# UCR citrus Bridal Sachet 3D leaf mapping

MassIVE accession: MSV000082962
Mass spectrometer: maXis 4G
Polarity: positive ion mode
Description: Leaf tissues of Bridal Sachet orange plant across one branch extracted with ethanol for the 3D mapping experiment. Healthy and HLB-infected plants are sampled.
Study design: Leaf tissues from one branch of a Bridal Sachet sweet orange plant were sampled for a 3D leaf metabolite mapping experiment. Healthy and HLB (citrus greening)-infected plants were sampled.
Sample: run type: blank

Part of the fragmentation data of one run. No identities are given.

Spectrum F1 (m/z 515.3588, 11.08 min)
89.0576 | 27.3 / 90.0605 | 13.8 / 133.0842 | 100.0 / 135.0878 | 12.2 / 147.0804 | 26.0 / 165.0920 | 12.2 / 167.1074 | 12.5 / 177.1156 | 27.3 / 209.1122 | 11.2 / 212.1530 | 10.9 / 221.1434 | 13.2 / 277.2228 | 34.5 / 321.2426 | 11.8 / 344.2981 | 11.2 / 359.2872 | 13.8 / 366.2771 | 15.5 / 368.2889 | 29.9 / 403.2311 | 30.6 / 452.7750 | 28.6 / 472.2397 | 11.5 / 513.3812 | 13.5 / 515.3647 | 55.3

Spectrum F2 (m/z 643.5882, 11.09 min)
89.0587 | 5.4 / 121.0125 | 9.6 / 121.0639 | 4.8 / 133.0818 | 7.7 / 137.0066 | 23.8 / 138.0070 | 4.4 / 152.9996 | 22.1 / 154.0083 | 8.3 / 155.0177 | 23.6 / 171.0133 | 51.5 / 172.0118 | 17.5 / 175.1329 | 4.1 / 177.1344 | 3.8 / 237.0505 | 3.7 / 253.1329 | 6.4 / 311.3117 | 3.8 / 390.7967 | 3.8 / 391.3067 | 26.5 / 392.3073 | 18.6 / 640.4006 | 3.8 / 641.3777 | 19.0 / 643.5873 | 100.0

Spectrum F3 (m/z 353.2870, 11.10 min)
75.0223 | 3.1 / 77.0014 | 13.2 / 89.0543 | 4.1 / 95.0104 | 5.3 / 97.0956 | 4.0 / 99.0611 | 3.5 / 107.0493 | 5.9 / 117.0697 | 7.8 / 121.0642 | 3.2 / 131.0870 | 12.7 / 133.0824 | 2.4 / 147.0822 | 7.1 / 149.0985 | 3.0 / 227.1306 | 7.5 / 245.2293 | 3.1 / 313.2939 | 22.6 / 314.3004 | 3.6 / 331.3037 | 100.0 / 332.3052 | 10.7 / 333.3044 | 3.7 / 349.3182 | 6.2 / 353.2862 | 88.3

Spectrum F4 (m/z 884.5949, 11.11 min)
88.0427 | 3.0 / 89.0564 | 16.4 / 121.0623 | 11.1 / 133.0837 | 11.0 / 134.0866 | 4.5 / 147.0815 | 13.9 / 149.0920 | 5.3 / 159.1149 | 4.0 / 165.0928 | 4.8 / 177.1148 | 4.0 / 210.1247 | 3.6 / 233.1910 | 17.1 / 255.1642 | 5.5 / 261.2368 | 3.5 / 277.2191 | 17.3 / 278.2155 | 3.6 / 303.1363 | 3.4 / 867.5632 | 6.9 / 868.5798 | 4.7 / 869.5885 | 4.2 / 882.5941 | 3.1 / 884.5967 | 100.0

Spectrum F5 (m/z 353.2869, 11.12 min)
75.0216 | 7.8 / 77.0000 | 5.1 / 85.0967 | 2.6 / 89.0359 | 2.6 / 90.0707 | 3.4 / 95.0114 | 8.9 / 99.0607 | 3.7 / 107.0612 | 2.5 / 113.0230 | 3.4 / 117.0728 | 3.0 / 131.0882 | 4.7 / 145.1022 | 3.9 / 147.0833 | 3.5 / 227.1265 | 12.6 / 251.2748 | 3.2 / 313.2928 | 11.7 / 314.2995 | 6.8 / 331.2517 | 2.6 / 331.3050 | 62.7 / 332.3102 | 16.1 / 349.3141 | 8.5 / 353.2847 | 100.0

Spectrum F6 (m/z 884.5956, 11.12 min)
89.0567 | 13.5 / 113.0595 | 6.5 / 121.0606 | 3.5 / 133.0843 | 14.1 / 135.0785 | 5.2 / 147.0789 | 7.2 / 149.0965 | 5.4 / 159.1145 | 4.2 / 165.0869 | 5.3 / 177.1105 | 4.8 / 219.1251 | 3.7 / 233.1913 | 24.4 / 234.1919 | 7.8 / 259.2140 | 4.1 / 277.2184 | 7.2 / 278.2234 | 5.6 / 558.2870 | 3.8 / 565.3852 | 4.3 / 867.5623 | 9.8 / 868.5679 | 6.4 / 869.5740 | 3.7 / 884.5953 | 100.0

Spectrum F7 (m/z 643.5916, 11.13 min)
89.0548 | 6.2 / 121.0175 | 8.2 / 122.0118 | 8.3 / 123.0029 | 4.7 / 133.0831 | 6.0 / 137.0070 | 23.8 / 139.0780 | 5.4 / 153.0006 | 20.1 / 155.0177 | 18.5 / 156.0171 | 8.3 / 171.0133 | 62.9 / 173.0136 | 11.7 / 189.0220 | 4.9 / 277.2118 | 5.7 / 386.1522 | 4.6 / 389.3169 | 5.6 / 391.3047 | 27.4 / 392.3101 | 11.0 / 393.3026 | 7.9 / 641.3683 | 27.6 / 641.4684 | 7.5 / 643.5952 | 100.0

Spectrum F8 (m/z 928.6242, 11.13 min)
87.9717 | 4.5 / 89.0563 | 16.5 / 105.0738 | 4.1 / 133.0841 | 20.2 / 163.0992 | 6.0 / 177.1140 | 7.9 / 228.1474 | 4.5 / 233.1607 | 4.1 / 233.1938 | 17.0 / 259.2048 | 5.0 / 275.2061 | 4.1 / 275.2388 | 5.6 / 277.2168 | 18.8 / 285.0123 | 4.6 / 295.1761 | 4.1 / 309.1811 | 4.6 / 365.2817 | 4.3 / 375.0638 | 4.1 / 397.2295 | 6.1 / 880.4836 | 4.1 / 911.5788 | 5.5 / 928.6155 | 100.0

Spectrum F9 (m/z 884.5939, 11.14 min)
89.0553 | 10.0 / 121.0581 | 3.4 / 133.0838 | 8.4 / 147.0800 | 3.5 / 165.0916 | 4.3 / 177.1242 | 9.9 / 209.1204 | 3.7 / 231.1710 | 2.5 / 233.1904 | 12.9 / 243.0639 | 2.6 / 261.2283 | 2.4 / 275.2390 | 2.8 / 277.2177 | 12.7 / 359.7817 | 2.8 / 419.2685 | 3.0 / 479.2522 | 2.6 / 524.1173 | 2.5 / 867.5748 | 5.7 / 868.5609 | 2.5 / 869.5677 | 3.7 / 881.3661 | 2.4 / 884.5964 | 100.0

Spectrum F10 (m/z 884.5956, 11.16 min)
89.0545 | 5.5 / 121.0623 | 5.3 / 133.0836 | 8.4 / 135.1160 | 6.4 / 147.0788 | 3.0 / 149.0958 | 2.6 / 175.0944 | 7.2 / 178.9667 | 2.6 / 211.1397 | 2.8 / 233.1917 | 18.9 / 234.1891 | 2.8 / 277.2141 | 7.8 / 330.1039 | 2.5 / 331.1822 | 4.0 / 345.6891 | 2.5 / 452.2433 | 2.6 / 564.3687 | 2.5 / 774.1999 | 2.9 / 843.9823 | 4.3 / 867.5511 | 9.0 / 868.5659 | 5.0 / 884.5956 | 100.0

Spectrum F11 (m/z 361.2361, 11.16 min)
79.0158 | 7.7 / 89.0537 | 3.4 / 117.0743 | 2.4 / 119.0568 | 2.6 / 176.1037 | 3.7 / 201.0973 | 3.3 / 219.1259 | 3.4 / 295.0624 | 1.5 / 303.3487 | 2.5 / 349.3111 | 2.0 / 359.3402 | 12.0 / 361.2379 | 100.0

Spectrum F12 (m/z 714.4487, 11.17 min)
89.0565 | 2.8 / 171.0629 | 2.8 / 232.0889 | 1.8 / 233.1974 | 4.1 / 243.1242 | 3.0 / 271.1542 | 3.3 / 314.3009 | 2.0 / 353.2867 | 4.2 / 375.1943 | 3.9 / 381.3160 | 8.6 / 436.2267 | 1.7 / 479.2518 | 2.3 / 524.9055 | 4.1 / 525.4092 | 4.6 / 525.9042 | 2.7 / 526.4148 | 4.0 / 693.4674 | 2.3 / 694.4819 | 1.7 / 710.4935 | 2.4 / 711.5025 | 6.4 / 711.9217 | 2.3 / 714.4501 | 100.0

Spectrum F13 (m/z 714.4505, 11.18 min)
171.0582 | 3.0 / 199.0945 | 7.3 / 243.1193 | 3.3 / 287.1440 | 2.5 / 306.1392 | 2.9 / 348.1830 | 2.3 / 353.2831 | 5.8 / 354.2897 | 2.7 / 355.2813 | 2.3 / 381.3227 | 6.1 / 383.3255 | 3.0 / 451.2285 | 2.4 / 524.9181 | 3.7 / 525.4161 | 11.7 / 525.9041 | 4.0 / 526.4188 | 5.9 / 526.9255 | 2.5 / 641.3472 | 2.9 / 710.5051 | 2.8 / 711.5060 | 8.2 / 711.9438 | 2.5 / 714.4479 | 100.0

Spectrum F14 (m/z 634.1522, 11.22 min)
223.0632 | 24.8 / 224.0646 | 18.9 / 225.0445 | 30.6 / 226.0453 | 20.5 / 227.0405 | 25.2 / 285.0141 | 14.0 / 287.0063 | 19.1 / 299.0651 | 18.9 / 300.0658 | 18.5 / 301.0598 | 22.1 / 302.0624 | 16.9 / 355.0684 | 12.2 / 356.0723 | 21.3 / 357.0684 | 29.9 / 358.0690 | 25.1 / 371.1018 | 20.9 / 372.1045 | 32.1 / 373.1007 | 51.7 / 374.1001 | 40.1 / 375.0981 | 23.7 / 448.1185 | 16.7 / 634.1523 | 100.0

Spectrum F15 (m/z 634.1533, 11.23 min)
223.0653 | 27.7 / 224.0643 | 20.1 / 225.0451 | 31.4 / 226.0433 | 21.1 / 227.0428 | 23.6 / 285.0112 | 14.6 / 286.0120 | 13.6 / 287.0094 | 16.1 / 299.0651 | 20.2 / 300.0654 | 21.8 / 301.0632 | 22.9 / 302.0611 | 12.8 / 356.0734 | 18.6 / 357.0684 | 34.2 / 358.0685 | 27.3 / 371.1044 | 18.5 / 372.1027 | 26.9 / 373.1013 | 43.3 / 374.0991 | 34.8 / 375.0978 | 18.2 / 448.1204 | 12.7 / 634.1522 | 100.0

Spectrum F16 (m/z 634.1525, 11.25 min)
223.0653 | 26.4 / 224.0659 | 22.4 / 225.0440 | 31.6 / 226.0432 | 24.1 / 227.0414 | 15.9 / 285.0115 | 11.6 / 287.0079 | 16.8 / 299.0643 | 19.7 / 300.0643 | 27.4 / 301.0595 | 33.0 / 355.0707 | 15.5 / 356.0706 | 22.9 / 357.0697 | 36.8 / 358.0666 | 26.3 / 371.1046 | 13.8 / 372.1033 | 32.5 / 373.0992 | 64.2 / 374.1022 | 50.8 / 375.0972 | 19.9 / 447.1182 | 14.5 / 448.1193 | 13.8 / 634.1529 | 100.0

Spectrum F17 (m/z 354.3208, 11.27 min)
75.0271 | 9.5 / 87.0238 | 8.1 / 89.0560 | 15.1 / 93.0343 | 10.6 / 95.0014 | 7.2 / 95.0201 | 16.4 / 96.0141 | 11.3 / 117.0709 | 21.6 / 127.0179 | 7.7 / 131.0811 | 7.0 / 133.0813 | 8.8 / 149.1047 | 7.4 / 197.1757 | 7.4 / 227.1279 | 66.5 / 313.2890 | 10.6 / 314.2939 | 21.4 / 315.2892 | 7.2 / 324.1542 | 7.7 / 331.3025 | 100.0 / 332.3038 | 36.5 / 349.3134 | 12.6 / 354.3184 | 79.3

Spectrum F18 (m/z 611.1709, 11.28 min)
91.0543 | 17.1 / 112.0297 | 10.6 / 167.0632 | 11.4 / 223.0632 | 35.7 / 225.0408 | 37.2 / 226.0454 | 10.6 / 267.0042 | 19.4 / 282.0504 | 12.4 / 285.0140 | 44.4 / 286.0106 | 15.5 / 297.0873 | 12.1 / 299.0605 | 15.2 / 355.0734 | 83.2 / 357.0697 | 35.7 / 359.0326 | 14.2 / 371.1008 | 100.0 / 372.1071 | 23.3 / 373.0986 | 17.1 / 429.0852 | 10.3 / 445.1272 | 16.8 / 497.0305 | 10.6 / 591.3669 | 15.2

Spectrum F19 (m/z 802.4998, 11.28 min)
133.0888 | 2.1 / 179.1171 | 1.8 / 184.0826 | 1.9 / 199.0957 | 4.7 / 215.0796 | 1.8 / 216.0957 | 2.3 / 233.1865 | 3.8 / 263.1102 | 1.8 / 271.1897 | 2.5 / 316.1616 | 1.9 / 375.1978 | 4.6 / 426.8159 | 2.5 / 540.6272 | 2.1 / 567.2932 | 1.8 / 781.5547 | 2.9 / 798.4826 | 1.9 / 798.5459 | 7.5 / 799.5524 | 5.9 / 799.6089 | 1.9 / 800.3880 | 2.3 / 800.4624 | 2.9 / 802.5016 | 100.0

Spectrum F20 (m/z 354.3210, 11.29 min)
75.0217 | 14.9 / 77.0002 | 8.6 / 89.0576 | 11.4 / 93.0358 | 10.4 / 95.0130 | 24.9 / 99.0577 | 7.6 / 121.0641 | 30.4 / 131.0872 | 25.6 / 165.0915 | 15.2 / 202.9029 | 8.0 / 209.1202 | 9.0 / 227.1294 | 100.0 / 233.1903 | 12.1 / 282.0671 | 9.0 / 313.3008 | 12.8 / 313.9023 | 8.6 / 320.3393 | 12.5 / 324.9855 | 9.7 / 329.2874 | 8.3 / 331.3078 | 41.2 / 333.1403 | 10.0 / 354.3174 | 33.9

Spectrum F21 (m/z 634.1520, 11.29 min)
225.0511 | 33.4 / 227.0393 | 9.5 / 229.0239 | 12.2 / 287.0031 | 9.2 / 299.0803 | 16.9 / 300.0618 | 31.2 / 301.0493 | 9.0 / 301.0753 | 13.3 / 302.0545 | 13.9 / 354.8004 | 9.5 / 355.1065 | 9.0 / 357.0766 | 9.2 / 358.0775 | 13.0 / 371.0902 | 9.2 / 372.1073 | 31.5 / 373.1021 | 34.2 / 374.0990 | 30.7 / 432.0825 | 12.2 / 447.1126 | 13.0 / 448.1184 | 10.6 / 630.8966 | 10.9 / 634.1531 | 100.0

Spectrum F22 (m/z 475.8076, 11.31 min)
89.0580 | 72.7 / 133.0939 | 100.0 / 171.0126 | 60.2 / 177.1096 | 98.9 / 204.1021 | 76.1 / 254.1431 | 46.6 / 277.2120 | 55.7 / 279.1826 | 36.4 / 349.1845 | 39.8 / 371.2281 | 48.9 / 389.2041 | 37.5 / 408.7471 | 64.8 / 409.2620 | 69.3 / 411.4335 | 38.6 / 412.2277 | 53.4 / 433.2395 | 43.2 / 451.2274 | 47.7 / 459.2767 | 64.8 / 464.8144 | 58.0 / 465.3154 | 67.0 / 473.3334 | 56.8 / 474.2989 | 38.6

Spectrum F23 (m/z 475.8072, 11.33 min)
133.0644 | 48.4 / 133.0836 | 48.4 / 134.0858 | 53.2 / 152.9995 | 61.3 / 172.9897 | 48.4 / 182.8875 | 50.0 / 188.1021 | 43.6 / 217.1135 | 56.4 / 277.2222 | 75.8 / 278.2220 | 50.0 / 304.7067 | 59.7 / 326.7079 | 50.0 / 337.2245 | 45.2 / 408.7485 | 79.1 / 409.2551 | 100.0 / 411.2205 | 56.4 / 420.2440 | 69.3 / 459.2701 | 77.4 / 459.2921 | 70.9 / 467.2947 | 83.9 / 473.3234 | 50.0 / 475.8072 | 69.3

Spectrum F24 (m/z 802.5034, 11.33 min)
121.0776 | 2.6 / 173.0654 | 3.2 / 185.0752 | 2.8 / 199.0951 | 4.6 / 216.0888 | 2.3 / 262.1009 | 2.4 / 271.1519 | 4.0 / 389.2217 | 2.3 / 435.2099 | 4.2 / 463.2682 | 2.5 / 553.3391 | 2.3 / 565.0827 | 2.3 / 669.4131 | 2.5 / 729.4162 | 6.5 / 743.3912 | 2.7 / 766.5325 | 2.5 / 781.5230 | 3.2 / 782.5334 | 3.5 / 798.5529 | 9.3 / 799.5533 | 5.9 / 800.4551 | 3.6 / 802.5006 | 100.0

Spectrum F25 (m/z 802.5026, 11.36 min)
149.0783 | 2.1 / 172.0715 | 2.0 / 199.0921 | 2.3 / 235.2034 | 2.2 / 243.1266 | 2.8 / 271.1501 | 3.7 / 279.2194 | 2.4 / 287.1414 | 2.9 / 375.1923 | 2.3 / 436.2342 | 2.4 / 466.8157 | 2.3 / 523.2715 | 3.7 / 551.2859 | 2.6 / 659.8950 | 2.4 / 729.4037 | 4.4 / 781.5334 | 2.8 / 798.5449 | 9.8 / 799.4835 | 3.6 / 799.5560 | 5.7 / 800.1346 | 2.8 / 800.5714 | 3.6 / 802.4986 | 100.0

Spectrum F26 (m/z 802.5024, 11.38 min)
89.0569 | 3.4 / 155.0625 | 4.5 / 183.0903 | 2.3 / 199.0911 | 3.4 / 218.0690 | 2.3 / 271.1522 | 6.6 / 287.1498 | 2.3 / 359.2098 | 2.6 / 375.2002 | 4.4 / 376.2050 | 3.5 / 391.0591 | 2.4 / 403.2238 | 2.8 / 479.2603 | 3.0 / 523.2579 | 2.6 / 551.3167 | 2.8 / 729.4142 | 3.1 / 782.5145 | 2.6 / 798.5548 | 15.4 / 799.4995 | 2.5 / 799.5536 | 3.6 / 800.4877 | 3.4 / 802.5012 | 100.0

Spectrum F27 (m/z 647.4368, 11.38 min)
87.0385 | 17.2 / 89.0564 | 48.9 / 107.0637 | 16.7 / 109.0497 | 21.7 / 122.0751 | 14.9 / 131.0660 | 21.3 / 133.0772 | 15.4 / 136.0259 | 12.7 / 147.0778 | 20.4 / 165.0891 | 22.2 / 177.1115 | 33.5 / 209.1115 | 14.5 / 233.1891 | 30.3 / 243.1552 | 15.8 / 265.1925 | 15.4 / 277.2156 | 52.9 / 279.1687 | 26.7 / 322.2391 | 18.1 / 333.1873 | 22.6 / 378.1901 | 13.6 / 536.3201 | 19.5 / 647.4429 | 100.0

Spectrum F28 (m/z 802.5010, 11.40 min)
122.0674 | 2.4 / 150.0695 | 2.2 / 155.0616 | 2.2 / 185.0782 | 2.2 / 198.2069 | 2.1 / 203.0876 | 2.0 / 215.0930 | 3.4 / 243.1206 | 2.0 / 271.1469 | 3.4 / 287.1428 | 4.5 / 303.1619 | 4.3 / 347.1705 | 3.0 / 374.7278 | 2.0 / 391.2115 | 2.2 / 435.2284 | 2.4 / 463.2523 | 5.5 / 479.2507 | 3.4 / 612.2808 | 2.2 / 729.3951 | 2.8 / 798.5569 | 15.5 / 799.5532 | 8.0 / 802.5024 | 100.0

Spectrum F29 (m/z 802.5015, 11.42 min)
121.0643 | 2.4 / 151.0724 | 1.9 / 184.0707 | 2.2 / 246.1079 | 2.3 / 279.2280 | 2.3 / 326.8469 | 2.2 / 406.2706 | 2.0 / 509.2716 | 2.6 / 523.2845 | 2.2 / 551.3107 | 4.8 / 552.2952 | 2.2 / 595.3336 | 2.8 / 652.7877 | 2.4 / 669.4247 | 2.1 / 729.4128 | 2.4 / 746.8522 | 2.4 / 781.5472 | 2.5 / 798.5449 | 14.6 / 799.4839 | 2.4 / 799.5521 | 2.6 / 800.5199 | 2.4 / 802.4997 | 100.0

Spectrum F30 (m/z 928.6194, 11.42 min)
89.0561 | 21.4 / 90.0637 | 8.1 / 122.0753 | 8.4 / 131.0765 | 7.3 / 133.0849 | 20.3 / 140.0750 | 7.6 / 189.1251 | 8.4 / 233.1914 | 27.1 / 269.0080 | 8.9 / 277.0571 | 8.7 / 303.2186 | 7.3 / 321.2290 | 7.6 / 331.1735 | 6.8 / 369.8472 | 8.1 / 395.7354 | 7.3 / 403.8666 | 7.6 / 451.0642 | 11.4 / 537.3405 | 8.7 / 611.3141 | 6.8 / 757.4722 | 31.4 / 758.4802 | 12.5 / 928.6210 | 100.0
